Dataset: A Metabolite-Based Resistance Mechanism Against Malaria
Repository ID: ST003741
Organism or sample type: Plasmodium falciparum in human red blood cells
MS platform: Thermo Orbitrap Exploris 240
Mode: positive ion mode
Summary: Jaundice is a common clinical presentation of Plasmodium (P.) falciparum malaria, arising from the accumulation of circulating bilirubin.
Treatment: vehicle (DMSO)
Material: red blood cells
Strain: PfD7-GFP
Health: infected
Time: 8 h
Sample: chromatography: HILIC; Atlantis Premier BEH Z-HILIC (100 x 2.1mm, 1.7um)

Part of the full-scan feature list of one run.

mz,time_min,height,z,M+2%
327.737,0.95,4.2e5,-,-
202.180,0.95,4.0e5,-,-
182.985,0.95,3.8e5,-,-
372.274,0.95,3.8e5,-,-
89.059,0.95,3.7e5,-,-
204.195,0.95,3.7e5,-,-
244.227,0.95,3.5e5,-,-
385.305,0.95,3.5e5,-,-
654.467,0.95,3.4e5,-,-
302.206,0.95,3.4e5,-,-
278.185,0.95,3.4e5,-,-
133.086,0.95,3.3e5,-,-
318.218,0.95,3.2e5,-,-
122.096,0.95,2.6e5,-,-
246.170,0.95,2.6e5,-,-
518.395,0.95,2.4e5,-,-
365.211,0.95,2.2e5,-,-
102.089,0.95,2.1e5,-,-
555.363,0.95,2.1e5,-,-
201.159,0.95,2.0e5,-,-
186.112,0.95,1.9e5,-,-
326.197,0.95,1.4e5,-,-
357.274,0.95,1.3e5,-,-
341.753,0.95,1.2e5,-,-
562.342,0.95,1.1e5,-,-
540.329,0.95,9.8e4,-,-
76.039,0.97,3.4e5,-,-
194.117,0.97,3.4e5,-,-
181.988,0.97,2.5e5,-,-
185.983,0.97,2.4e5,-,-
287.209,0.97,2.0e5,-,-
456.793,0.97,1.9e5,2,-
167.012,0.97,1.5e5,-,-
891.000,0.98,1.6e5,-,-
890.765,1.00,2.5e5,-,-
841.278,1.00,2.3e5,-,-
841.444,1.00,2.0e5,-,-
243.173,1.00,1.5e5,2,-
97.076,1.00,1.4e5,-,-
265.186,1.01,5.3e5,-,-
